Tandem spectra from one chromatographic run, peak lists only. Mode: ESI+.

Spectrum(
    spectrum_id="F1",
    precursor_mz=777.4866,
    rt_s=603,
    mzs=np.array([777.4880, 775.8380, 775.4921, 722.4701, 721.4687, 598.4811, 597.4768, 576.4973, 575.4965, 465.2298, 184.0701, 164.9898, 146.9792, 86.0962]),
    intensities=np.array([0.46, 0.18, 0.08, 0.28, 0.80, 0.23, 0.66, 0.10, 0.44, 0.07, 0.57, 0.08, 1.00, 0.18])
)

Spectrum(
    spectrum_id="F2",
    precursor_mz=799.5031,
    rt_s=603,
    mzs=np.array([799.5063, 797.5118, 796.5275, 780.5475, 775.8463, 775.5107, 737.4600, 619.4651, 613.4717, 362.9223, 226.9478, 185.0730, 184.0699, 146.9787]),
    intensities=np.array([0.40, 0.06, 0.07, 0.04, 0.09, 0.06, 0.08, 0.04, 0.11, 0.04, 0.20, 0.08, 1.00, 0.10])
)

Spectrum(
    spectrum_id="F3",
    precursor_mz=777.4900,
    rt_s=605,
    mzs=np.array([777.4910, 775.8471, 775.5048, 722.4715, 721.4693, 598.4758, 597.4769, 576.5020, 575.4969, 226.9425, 184.0695, 164.9892, 146.9795, 86.0956]),
    intensities=np.array([0.28, 0.18, 0.23, 0.18, 0.75, 0.27, 0.71, 0.09, 0.38, 0.08, 0.73, 0.10, 1.00, 0.13])
)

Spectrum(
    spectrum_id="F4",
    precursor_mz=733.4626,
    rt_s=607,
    mzs=np.array([733.4609, 731.8444, 731.4606, 712.7972, 712.4703, 712.1274, 362.9228, 265.9578, 226.9465, 185.0739, 184.0702, 158.9616, 129.9825]),
    intensities=np.array([0.25, 0.03, 0.04, 0.04, 0.07, 0.04, 0.03, 0.05, 0.33, 0.03, 1.00, 0.12, 0.04])
)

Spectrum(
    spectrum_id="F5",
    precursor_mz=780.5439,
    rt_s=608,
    mzs=np.array([780.5447, 777.5041, 723.4815, 722.4734, 721.4692, 598.4850, 597.4771, 576.4980, 575.4976, 226.9489, 184.0703, 164.9902, 146.9792, 86.0978]),
    intensities=np.array([0.55, 0.04, 0.04, 0.13, 0.35, 0.17, 0.26, 0.07, 0.16, 0.04, 1.00, 0.04, 0.51, 0.04])
)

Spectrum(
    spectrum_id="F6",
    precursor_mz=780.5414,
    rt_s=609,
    mzs=np.array([780.5413, 777.8253, 723.4872, 722.4688, 721.4695, 598.4800, 597.4767, 576.5015, 575.4938, 226.9483, 184.0696, 164.9879, 146.9794, 86.0946]),
    intensities=np.array([0.61, 0.05, 0.04, 0.12, 0.31, 0.13, 0.30, 0.07, 0.19, 0.06, 1.00, 0.05, 0.65, 0.08])
)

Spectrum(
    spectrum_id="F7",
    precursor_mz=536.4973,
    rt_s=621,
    mzs=np.array([518.4810, 500.4801, 282.2711, 281.2632, 280.2591, 265.9579, 264.2589, 263.2502, 262.2482, 250.2485, 226.9457, 158.9612, 129.9853, 90.9754]),
    intensities=np.array([0.04, 0.03, 0.02, 0.05, 0.15, 0.03, 0.04, 0.15, 1.00, 0.11, 0.03, 0.06, 0.15, 0.03])
)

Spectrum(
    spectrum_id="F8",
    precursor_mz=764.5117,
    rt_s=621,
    mzs=np.array([762.4844, 625.5003, 624.4963, 623.4974, 313.2692, 265.9597, 239.2332, 226.9470, 216.9173, 184.0737, 164.0046, 158.9609, 129.9858, 90.9762]),
    intensities=np.array([0.11, 0.11, 0.47, 1.00, 0.06, 0.07, 0.09, 0.35, 0.12, 0.14, 0.10, 0.11, 0.07, 0.07])
)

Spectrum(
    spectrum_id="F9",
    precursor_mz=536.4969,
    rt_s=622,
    mzs=np.array([518.4809, 281.2645, 280.2592, 265.9563, 264.2609, 263.2499, 262.2483, 251.2522, 250.2482, 226.9473, 197.9708, 158.9593, 129.9855, 90.9751]),
    intensities=np.array([0.04, 0.02, 0.12, 0.07, 0.03, 0.20, 1.00, 0.04, 0.10, 0.04, 0.03, 0.05, 0.10, 0.05])
)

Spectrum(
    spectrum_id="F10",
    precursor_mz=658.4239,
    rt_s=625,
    mzs=np.array([658.4183, 656.4884, 655.4852, 655.4354, 283.2650, 252.8682, 226.9493, 218.9190, 216.9164, 158.9614]),
    intensities=np.array([1.00, 0.17, 0.17, 0.05, 0.08, 0.08, 0.18, 0.05, 0.11, 0.15])
)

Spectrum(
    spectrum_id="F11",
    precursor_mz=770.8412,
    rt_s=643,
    mzs=np.array([770.8363, 430.9088, 363.9232, 362.9205, 304.9693, 294.9329, 265.9572, 227.9532, 226.9469, 158.9621, 129.9852, 90.9753]),
    intensities=np.array([0.06, 0.15, 0.03, 0.17, 0.03, 0.06, 0.12, 0.05, 1.00, 0.15, 0.05, 0.07])
)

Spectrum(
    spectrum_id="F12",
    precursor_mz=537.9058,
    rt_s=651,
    mzs=np.array([520.5012, 283.2801, 282.2763, 265.9601, 265.2683, 264.2655, 252.2654, 226.9467, 197.9718, 158.9611, 129.9845, 90.9748]),
    intensities=np.array([0.04, 0.03, 0.19, 0.08, 0.19, 1.00, 0.12, 0.04, 0.06, 0.05, 0.14, 0.03])
)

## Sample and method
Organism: Mus musculus
MS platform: impact
Preparation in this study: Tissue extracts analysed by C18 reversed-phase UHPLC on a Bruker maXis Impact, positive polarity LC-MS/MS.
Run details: method: C18 RP-UHPLC positive maXis Impact; treatment: Trichomonas colonization; material: uterus
Accession: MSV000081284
